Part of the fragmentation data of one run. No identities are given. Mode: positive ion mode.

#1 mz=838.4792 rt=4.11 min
{"peak_mz": [838.4821,199.1413,682.8693,682.3671,312.2271,508.3478,683.3788,739.3981,738.9106,584.8107,584.3080,509.3539,480.3509,171.1453,244.1646,683.8630,740.9002,585.3181,423.2507,267.2060,739.9124,245.1393,343.2208,163.0733,409.2798,200.1455,684.3681,759.3902,634.6080,337.0991,313.2354,604.3263,86.0906,365.1435,780.4307,338.2088], "rel": [100,40,34,33,28,15,12,11,10,9,9,9,8,8,7,7,6,6,6,6,6,5,5,5,4,4,4,4,3,3,3,3,3,3,3,3]}

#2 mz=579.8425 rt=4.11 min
{"peak_mz": [133.0823,177.1090,337.1013,89.0548,221.1360,210.1126,188.1013,283.1729,267.1525,309.1890,254.1371,265.1601,365.1391,366.1342,166.0868,144.0713,367.1409,327.2047,87.0397,178.1127,338.1059,568.8525,131.0660,371.2349,175.0919,419.2221,305.1521,146.0896,569.3556,239.1470,155.0949,571.8244,375.1986,525.2946], "rel": [100,68,43,30,28,20,18,15,13,13,12,12,11,11,11,10,10,10,9,9,9,7,7,7,6,6,6,6,6,5,5,5,5,5]}

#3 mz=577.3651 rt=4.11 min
{"peak_mz": [365.1336,133.0820,366.1376,337.1024,177.1083,233.0750,221.1345,338.1094,283.1739,89.0555,261.1119,265.1634,571.3267,188.1003,265.1436,134.0849,117.0868,327.2053,267.1508,243.1501,199.1226,232.1286,254.1346,175.0902,195.1223,146.0907,577.3678,144.0711,284.1837,155.0940,560.3416,309.1915,568.8505,87.0405,199.0890,234.0739], "rel": [100,53,34,32,31,13,11,11,7,7,5,5,4,4,4,4,4,4,4,4,4,3,3,3,3,3,3,3,3,3,3,2,2,2,2,2]}

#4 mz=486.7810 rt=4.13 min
{"peak_mz": [145.0463,133.0820,177.1080,89.0549,233.0994,283.1724,134.0857,277.1279,189.0692,199.1228,221.1338,102.0606,155.0996,265.1628,146.0369,111.0699,277.0988,279.1506,178.1134,87.0398,99.0396,124.0773,216.0912,173.0779,409.2166,194.0771,190.0778,239.1431,261.1110,101.0184,370.1808,175.0939,278.1330,441.2618,431.1891,117.0864], "rel": [100,43,28,24,23,14,13,13,11,10,9,8,8,7,6,6,6,6,6,5,5,5,5,5,5,5,5,5,4,4,4,4,4,4,4,4]}

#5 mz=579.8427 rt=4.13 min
{"peak_mz": [133.0827,337.1051,177.1083,267.1522,366.1391,283.1721,89.0558,263.0868,221.1366,365.1358,144.0717,188.1019,219.1156,338.1062,166.0872,367.1402,569.3447,309.1960,327.1975,155.0940,265.1412,285.1139,239.1505,577.2243,265.1662,523.2769,279.1320,134.0907,416.6518,171.1088,178.1204,233.1218,175.0877,267.1165,131.0674], "rel": [100,75,58,39,33,32,29,28,23,20,16,16,15,14,13,13,12,12,11,11,10,10,10,9,8,8,7,7,7,6,6,6,6,6,6]}

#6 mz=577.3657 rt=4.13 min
{"peak_mz": [365.1345,337.1025,133.0809,177.1079,366.1375,261.1102,283.1734,263.0858,338.1097,221.1319,89.0542,309.1897,233.0745,367.1382,577.3606,265.1383,442.2633,284.1802,166.0896,175.0964,397.2368,131.0677,265.1616,339.2255,222.1354,351.1774,276.1601,267.1614,262.1194,155.0764,327.1954], "rel": [100,54,30,23,19,10,8,8,7,6,5,5,4,4,4,3,3,3,3,3,3,3,3,2,2,2,2,2,2,2,2]}

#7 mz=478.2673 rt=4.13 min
{"peak_mz": [145.0459,177.1103,133.0816,267.1503,102.0629,267.1176,261.1198,155.0979,337.1019,451.8973,249.1414,269.1332,233.0992,95.0809,273.1172,268.0971,253.0850,210.0697,262.0890,341.1399,189.0750,89.0701,115.0826,265.0760,438.2189,277.1189,263.0844,117.0863,86.0458,357.1326,136.0954,211.0627,285.1217,133.0406,149.1348,163.0492], "rel": [100,48,39,25,20,15,14,14,14,13,11,11,11,10,10,9,9,9,9,9,9,9,8,8,8,8,8,8,8,8,7,7,7,7,7,7]}

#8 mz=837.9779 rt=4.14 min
{"peak_mz": [837.9738,682.3726,199.1420,682.8643,312.2260,508.3462,738.9238,683.3633,584.2988,244.1590,584.8036,739.9063,201.1450,197.1186,337.1003,683.8651,343.2251,630.0544,171.1527,739.4130,366.1377,161.0229,447.7717,490.6865,676.2480,499.0305,509.3467,262.1229,283.2260,687.9162,682.2576,382.2937,332.1199,460.1548,338.1004,409.2761], "rel": [100,51,39,34,31,23,21,18,13,11,11,9,8,8,7,7,7,7,7,7,6,6,6,6,6,5,5,5,5,5,5,5,5,5,4,4]}

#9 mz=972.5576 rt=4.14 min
{"peak_mz": [972.5564,133.0825,145.0467,177.1097,233.1016,233.0875,89.0558,189.0751,730.6792,365.1821,337.1067,259.1142,178.1156,321.1463,673.3510,937.5189,655.3372,277.1204,410.2004,867.2157,955.5210,159.1045,279.1378,319.1267,497.2599,381.1815,222.1437,462.3169,239.1476,964.8989,215.0915,647.9701,113.0537,221.1407,384.0462,153.0888], "rel": [100,99,78,42,31,25,23,21,15,15,15,15,15,13,13,13,13,12,12,11,11,11,11,11,11,10,10,9,9,9,9,9,9,9,9,9]}

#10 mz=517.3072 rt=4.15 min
{"peak_mz": [145.0456,133.0823,177.1087,221.1339,233.0990,277.1264,283.1711,89.0545,99.0394,189.0727,265.1631,239.1468,144.0732,146.0886,309.1887,178.1138,188.1007,166.0852,175.0927,199.1212,168.1067,191.1403,312.1348,210.1161,353.2116,101.0184,461.2573,224.0774,238.1039,155.0971,290.1155,450.2746,469.2438,134.0854,232.1327,331.1687], "rel": [100,47,37,19,14,13,11,10,9,8,8,6,6,6,6,5,5,5,5,4,4,4,4,4,3,3,3,3,3,3,3,3,3,3,3,3]}

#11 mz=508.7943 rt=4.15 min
{"peak_mz": [145.0454,133.0823,177.1086,221.1330,233.0999,89.0544,189.0721,277.1229,239.1464,146.0506,337.1041,99.0390,283.1699,327.2013,175.0926,146.0875,353.2115,135.0990,134.0847,144.0750,216.0954,243.1143,102.0641,194.0763,145.0802,210.1129,265.1532,219.1208,410.2114,80.0492,157.0867,267.1512,365.1779,171.0559,365.1311,101.0171], "rel": [100,75,52,18,15,12,12,10,8,8,7,7,7,6,6,5,5,5,5,5,5,4,4,4,3,3,3,3,3,3,3,3,3,3,3,2]}

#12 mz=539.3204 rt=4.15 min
{"peak_mz": [145.0460,133.0813,177.1095,221.1341,89.0545,233.1002,144.0724,283.1732,189.0710,277.1253,537.2344,337.1034,210.1093,290.1137,232.1255,99.0407,238.1080,188.0959,172.0670,155.0932,164.1046,312.1404,398.2606,101.0171,309.1847,472.2803,441.2632,224.0798,268.1028,276.1491,199.0887,216.0942,521.8076,222.1406,131.0663,275.1168], "rel": [100,54,33,31,13,12,10,10,7,7,7,6,6,6,5,5,4,4,4,4,4,4,4,4,4,4,3,3,3,3,3,3,3,3,3,3]}

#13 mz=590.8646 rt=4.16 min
{"peak_mz": [277.1022,133.0816,337.1022,177.1090,365.1313,279.1538,89.0555,338.1085,365.1763,366.1351,187.1395,166.0879,221.1340,283.1674,278.1119,161.1161,87.0384,131.0652,377.1199,483.2289,589.2762,244.1317,324.1775,278.1459,589.3271,265.1562,480.2354,309.1908,195.1220,175.0938,370.1762,400.1256,558.8168,583.1133,588.8401,315.0393], "rel": [100,43,31,30,23,17,13,10,9,7,7,7,7,7,7,6,6,6,6,5,5,5,5,5,5,5,5,5,5,4,4,4,4,4,4,4]}

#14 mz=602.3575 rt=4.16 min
{"peak_mz": [133.0813,365.1351,177.1080,337.1037,188.1006,89.0541,239.1478,221.1324,343.1603,283.1740,585.2621,166.0850,291.1630,144.0733,338.1048,261.1116,89.0350,159.0956,327.1923,591.3688,351.1879,531.2194,328.1924,343.2853,265.1626,175.1182,582.3559,178.1032,240.1502,359.1522,345.1413,422.1595,232.1240,276.1658,124.0766,151.0439], "rel": [100,98,65,30,27,22,22,19,16,15,13,13,10,10,8,8,7,7,7,7,7,6,6,6,6,6,6,6,6,6,6,6,6,6,6,6]}

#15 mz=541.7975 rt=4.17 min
{"peak_mz": [145.0458,539.2452,133.0822,177.1086,221.1359,233.0986,283.1718,188.0986,540.2476,277.1299,189.0719,144.0734,89.0548,175.0930,290.1183,321.1508,265.1592,477.2392,268.1106,375.2042,166.0863,309.1851,365.1784,232.1243,287.1471,155.0941,150.0545,491.2599,331.1679,234.1024,239.1500,174.0679,261.1059,479.2490,194.0819,469.2426], "rel": [100,44,42,36,20,16,13,13,11,10,9,8,7,6,5,5,5,5,5,4,4,4,4,4,4,4,4,3,3,3,3,3,3,3,3,3]}

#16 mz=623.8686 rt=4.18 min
{"peak_mz": [133.0822,177.1086,283.1712,221.1362,89.0545,166.0869,622.0248,337.0966,615.8620,327.2030,144.0737,279.1315,615.3433,210.1117,338.1061,353.2164,87.0410,239.1458,623.8624,254.1396,611.3194,199.1212,525.2930,175.0924,131.0668,365.1316,277.1072,113.0576,284.1870,523.2556,279.1055,178.1431,195.1175,265.1665,177.1959,232.1237], "rel": [100,64,31,26,24,18,18,16,14,14,13,11,11,11,10,9,8,8,8,8,7,7,7,7,7,7,6,6,6,6,6,6,6,6,6,6]}

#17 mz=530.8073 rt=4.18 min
{"peak_mz": [145.0456,133.0824,177.1095,221.1335,89.0544,283.1691,233.1027,239.1428,99.0410,321.1505,199.1246,277.1229,219.1240,101.0186,175.0972,149.0604,469.1504,469.2538,265.1659,229.1094,87.0403,111.0641,480.2407,189.0740,371.2198,481.2700,216.0910,322.1592,234.1014,190.1165,327.1986,278.1036,131.0648,319.1100,211.1630,194.0818], "rel": [100,53,34,16,15,15,11,11,10,9,7,7,6,6,6,5,5,5,5,5,5,4,4,4,4,4,4,4,4,4,4,4,4,4,4,4]}

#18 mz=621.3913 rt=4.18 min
{"peak_mz": [133.0818,177.1074,277.0988,337.1032,265.1620,283.1749,89.0547,221.1339,327.2039,309.1879,133.1088,397.2372,239.1496,305.1377,233.0751,199.1253,309.1666,365.1328,117.0844,144.0721,619.3262,149.0561,307.1487,282.1902,338.1080,219.1238,343.1823,187.1101,84.0771,615.3471,300.1680], "rel": [100,58,52,41,34,34,27,23,21,19,18,18,16,16,15,14,13,13,13,12,12,12,12,12,10,9,9,8,8,8,8]}

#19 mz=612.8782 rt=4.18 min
{"peak_mz": [263.1346,133.0818,177.1111,89.0574,221.1377,337.0980,175.0996,365.1392,327.2060,371.2218,497.1834,357.1694,178.1109,327.1390,391.9896,201.1123,501.2778,452.1216,267.1553,229.1286,111.0710,459.2674,507.1510,338.1005,438.3083,505.2653,199.1177,417.1908,128.0713,328.1692,151.0944,169.1248,480.3700,341.2065,310.1881,384.1985], "rel": [100,84,66,32,24,21,19,19,19,18,17,16,15,15,14,14,13,13,12,12,12,11,11,11,11,11,11,11,11,11,10,10,10,10,10,10]}

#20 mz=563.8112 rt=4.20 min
{"peak_mz": [145.0453,133.0820,337.1036,177.1080,89.0554,188.1006,221.1350,189.0727,338.1040,277.1240,199.1210,233.0991,166.0858,283.1740,238.1105,144.0721,134.0888,268.1065,312.1291,210.1138,249.1427,563.8140,239.1448,178.1120,507.2777,147.0695,146.0493,331.1705,327.2030,102.0637,284.1779,406.6830,414.2557,337.1766,370.2000,195.1174], "rel": [100,57,55,49,18,15,15,14,12,11,10,10,8,8,7,7,7,6,6,6,5,5,5,5,4,4,4,4,4,4,4,4,4,4,4,4]}

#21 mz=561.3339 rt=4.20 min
{"peak_mz": [145.0455,337.1011,177.1085,133.0835,221.1348,233.1003,277.1275,338.1087,283.1761,189.0771,210.1121,249.1410,265.1599,232.1236,89.0507,365.1772,239.1461,131.0660,260.1228,312.1298,199.1239,99.0383,196.0816,353.2107,397.2350,144.0766,409.1992,321.1504,404.1936,327.1999,349.1902,461.1691,216.0904,494.3056,87.0384,146.0893], "rel": [100,56,42,42,22,21,15,15,12,12,10,10,10,9,9,9,8,7,6,6,6,6,6,6,5,5,5,5,5,5,5,5,5,5,4,4]}

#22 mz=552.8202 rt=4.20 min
{"peak_mz": [145.0462,229.1508,133.0814,211.1421,177.1069,221.1356,337.1041,277.1248,233.0999,324.2234,505.2631,502.7496,265.1667,342.2329,502.2541,183.1443,163.0697,189.0731,439.2925,338.1104,144.0730,230.1586,175.0948,134.0849,383.1945,146.0527,219.1168,117.0875,193.1266,234.0991,99.0423,239.1416,497.2625,325.2010,493.1711,86.0911], "rel": [100,74,44,42,30,17,17,17,13,12,12,11,11,10,10,8,8,7,7,7,7,7,6,6,6,6,6,5,5,5,5,4,4,4,4,4]}

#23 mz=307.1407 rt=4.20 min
{"peak_mz": [209.0664,191.0555,173.0437,227.0768,155.0326,210.0731,211.0671,177.0191,154.9263,121.0645], "rel": [100,30,18,13,12,6,4,2,2,2]}

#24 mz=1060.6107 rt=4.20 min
{"peak_mz": [1060.6093,145.0472,133.0820,321.1518,177.1087,221.1347,89.0550,277.1349,309.1833,496.3091,233.0782,219.1137,365.1777,233.1010,1025.6421,1025.5668,1043.5756,265.1629,189.0725,222.1411,398.2386,943.5612,337.0995,944.5663,113.0579,410.2053,497.2559,574.3568,1044.5969,377.0761,397.2470,523.2730,257.0805,175.0911,671.0463,435.2217], "rel": [100,42,30,22,18,18,16,16,10,10,9,9,9,9,8,7,7,7,7,7,7,7,6,6,6,6,6,6,6,6,6,5,5,5,5,5]}

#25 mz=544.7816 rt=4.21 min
{"peak_mz": [337.1018,145.0469,544.7776,133.0816,177.1086,338.1049,233.0740,283.1697,102.0613,221.1382,277.1284,265.1605,189.0719,166.0841,146.0516,494.2744,134.0889], "rel": [100,44,40,16,14,10,9,7,4,3,3,3,3,2,2,2,2]}

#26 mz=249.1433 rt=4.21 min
{"peak_mz": [209.0673,191.0528,173.0452,210.0622,203.1114,138.9987,184.0093,225.0746,142.0647,91.0491,185.0764,217.0721,128.9599,134.9914,165.0038,215.0220,158.9958,200.0077,227.0722,217.0219,105.0665,147.8910,149.9807,189.0379,203.0530,155.0272], "rel": [100,28,13,12,10,8,8,8,8,7,7,7,7,7,7,7,6,6,6,6,5,5,5,5,5,5]}

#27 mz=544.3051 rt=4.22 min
{"peak_mz": [337.1021,145.0452,133.0818,177.1088,89.0545,233.0760,283.1715,221.1339,144.0741,166.0862,134.0853,338.1040,124.0742,155.0943,178.1111,152.0726,99.0403,131.0658,327.2033,277.1254,199.1170,239.1465,146.0892,265.1660,189.0712,101.0184], "rel": [100,46,38,17,11,11,8,7,6,4,4,4,4,3,3,3,3,3,3,2,2,2,2,2,2,2]}

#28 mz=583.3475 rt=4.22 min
{"peak_mz": [145.0461,133.0820,177.1083,221.1368,233.0999,89.0554,337.1043,283.1723,277.1296,189.0744,166.0886,188.1019,327.1953,321.1561,144.0731,267.1498,290.1197,265.1614,232.1266,565.8332,199.1224,155.0939,157.0805,87.0387,312.1335,135.1020,175.0928,219.1183,278.1275,131.0641,268.0794,238.1065,195.1147,353.2130,479.2373,211.1390], "rel": [100,68,56,35,25,21,16,14,14,12,9,9,9,9,8,8,8,8,7,7,7,6,6,6,6,6,6,6,5,5,5,5,5,5,5,5]}

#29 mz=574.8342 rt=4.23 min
{"peak_mz": [365.1347,145.0462,337.1031,177.1091,133.0827,366.1357,524.2670,221.1363,261.1047,338.1054,89.0557,527.2733,178.1126,199.1213,233.0935,233.0803,312.1264,321.1634,189.0745,524.7750,124.0772,175.0922,134.0860,283.1737,525.2596,563.2613,155.0991,405.2076,306.1442,229.1497,185.1640,243.1038,144.0704,87.0386,527.7832,276.1274], "rel": [100,51,45,38,36,27,20,15,13,10,9,9,7,7,7,6,6,6,6,6,5,5,5,5,5,4,4,4,4,4,4,4,4,3,3,3]}

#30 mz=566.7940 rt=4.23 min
{"peak_mz": [566.7928,145.0457,133.0823,177.1097,233.0974,283.1742,188.1005,337.1038,221.1389,144.0727,277.1240,166.0870,146.0492,563.8126,189.0713,216.0977,210.1123,338.1101,232.1254,284.1741,101.0200,516.2853,321.1448,89.0543,564.3124,327.1948,260.1192,265.1657,178.1112,239.1461,168.1021,305.1584,134.0843,194.0793,546.2864], "rel": [100,61,25,25,15,14,11,11,10,10,10,9,7,7,6,6,5,5,5,4,4,4,3,3,3,3,3,3,3,3,3,3,3,3,3]}

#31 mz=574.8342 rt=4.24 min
{"peak_mz": [365.1345,145.0457,177.1095,133.0825,337.1034,221.1360,233.0982,366.1394,89.0559,261.1090,338.1088,155.0954,524.2637,283.1720,131.0660,277.1268,365.1809,146.0517,321.1516,199.1235,134.0856,210.1105,327.1969,309.1852,146.0893,245.1359,189.0768,278.1327,101.0201,239.1425,353.2135,573.2916,117.0832,174.0828,178.1116,260.1165], "rel": [100,84,57,48,47,20,19,18,15,10,9,9,8,8,7,7,6,6,6,5,5,5,5,5,4,4,4,4,4,4,4,4,3,3,3,3]}

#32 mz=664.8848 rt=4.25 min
{"peak_mz": [263.1364,549.8299,203.1194,550.3339,264.1382,133.0805,155.1134,349.1902,231.1136,365.1348,337.1014,177.1069,351.2035,551.3340,419.2725,525.3313,410.7460,169.1316,197.1243,86.0905,418.7694,527.3157,204.1205,525.8082,89.0554,427.2400,221.1290,550.8357,161.1153,467.7854,409.7498,242.1838,582.3561,312.6864,377.2303,656.9124], "rel": [100,32,22,14,13,12,10,10,9,8,8,6,6,6,6,5,4,4,4,4,4,4,4,3,3,3,3,3,3,3,3,3,3,2,2,2]}

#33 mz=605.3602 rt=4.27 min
{"peak_mz": [145.0454,133.0832,177.1097,233.1005,89.0556,277.1232,221.1340,283.1723,365.1327,189.0711,337.1007,210.1149,188.0994,166.0853,309.1891,199.1220,131.0685,146.0494,265.1652,232.1268,99.0404,144.0725,603.2776,605.3554,557.3049,359.1562,245.1317,239.1540,175.0941,353.2177,312.1314,290.1149,397.2387,276.1524,155.0940,327.1960], "rel": [100,63,48,25,17,17,16,15,14,12,11,10,10,10,8,8,8,8,8,7,7,6,6,5,5,5,5,5,5,4,4,4,4,4,4,4]}

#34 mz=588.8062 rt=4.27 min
{"peak_mz": [588.8060,145.0462,133.0815,177.1080,283.1736,277.1273,585.8299,221.1362,233.0977,586.3191,265.1602,166.0846,239.1446,284.1748,189.0740,327.2004,124.0756,232.1268,146.0492,117.0866,134.0856,175.0939,89.0533,309.1901,188.0985,102.0636,113.0577,210.1156,337.1028,337.1571,222.1534,238.1082,282.1283,365.1333,194.0861,135.0869], "rel": [100,67,43,40,17,11,10,10,9,9,9,9,7,7,6,6,6,6,6,5,5,5,5,5,5,5,4,4,4,4,4,4,4,3,3,3]}

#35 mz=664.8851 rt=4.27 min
{"peak_mz": [263.1360,549.8310,550.3280,264.1406,231.1147,351.2156,550.8294,337.1059,365.1368,155.1130,349.1979,203.1171,551.3297,169.1303,325.2036,438.3105,664.8813,353.0813,131.0645,540.3229,263.1740,551.2693,502.5301,265.1475,204.1235,568.2933,133.0826,355.1751,647.3631,350.1933,527.3204,291.1292,459.1969,181.1011,379.1676,418.7696], "rel": [100,35,25,14,11,9,8,7,7,6,6,5,5,5,5,4,4,4,4,4,4,4,4,4,4,3,3,3,3,3,3,3,3,3,3,3]}

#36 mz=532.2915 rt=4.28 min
{"peak_mz": [201.1206,229.1514,494.2359,251.1479,229.1170,365.1902,202.1214,337.0973,110.0672,478.2681,495.2307,261.1149,323.1520,476.2417,325.1927,532.2866,181.0800,529.3121,86.1120,472.1889,230.1595,449.2316,279.1441,361.6685,272.1769,364.2285,363.0859,325.1652,515.2556,336.2458,394.2343,477.2177,296.9199,252.1474,230.1195,201.1659], "rel": [100,26,18,17,15,14,12,12,11,10,9,9,8,8,8,8,8,8,7,7,7,6,6,6,6,6,6,5,5,5,5,5,5,5,5,5]}

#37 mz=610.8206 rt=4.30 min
{"peak_mz": [610.8182,145.0462,133.0817,177.1089,166.0853,233.0998,89.0551,608.3383,188.1002,221.1373,283.1696,189.0717,210.1161,277.1267,607.8322,144.0720,232.1251,239.1471,254.1395,290.1166,309.1863,199.1226,284.1765,117.0866,113.0543,216.0925,337.1036,608.8475,155.0953,312.1243,194.0819,370.6927,124.0765,195.1230,267.1518], "rel": [100,75,60,51,21,18,16,16,15,14,14,13,10,10,10,9,9,7,7,7,7,6,6,5,5,5,5,5,4,4,4,4,4,4,4]}

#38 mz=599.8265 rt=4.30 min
{"peak_mz": [145.0462,177.1104,133.0814,585.2685,337.1071,283.1768,365.1357,233.1005,89.0569,289.1002,463.2154,464.2150,238.1005,277.1284,189.0740,257.0932,462.1932,87.0388,146.0511,356.2090,191.1052,304.1491,222.1375,152.0719,161.1118,407.0537,365.1930,353.2204,282.1340,309.1910,419.2129,403.2264,586.2773,299.1342,112.0773,265.1606], "rel": [100,52,37,19,19,14,14,13,11,10,10,9,9,8,8,8,7,7,7,7,6,6,6,6,6,5,5,5,5,5,5,5,5,5,5,5]}

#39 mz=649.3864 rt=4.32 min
{"peak_mz": [337.1028,338.1059,145.0459,133.0823,177.1092,221.1347,277.1258,283.1758,189.0723,188.0994], "rel": [100,18,12,7,6,3,3,2,2,2]}

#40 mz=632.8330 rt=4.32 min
{"peak_mz": [632.8291,145.0465,133.0822,177.1092,188.0999,166.0869,277.1237,233.0972,283.1737,629.8445,89.0547,210.1138,221.1407,189.0740,144.0703,630.3455,289.1065,337.1015,321.1536,365.1367,630.8547,178.1106,146.0489,327.2013,131.0674,232.1271,216.0965,613.3423,238.1103,265.1606,612.8282,99.0397,349.1735,168.1036,155.0943,551.3113], "rel": [100,71,46,27,23,21,16,16,15,15,14,12,12,12,11,10,9,8,7,7,7,6,6,6,6,6,5,5,5,5,4,4,4,4,4,4]}

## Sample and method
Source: Homo sapiens
Instrument: maXis
Study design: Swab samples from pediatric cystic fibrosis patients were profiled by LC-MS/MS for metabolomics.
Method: maXis LC-MS/MS
Clinical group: pediatric cystic fibrosis
Project: Pediatric CF samples
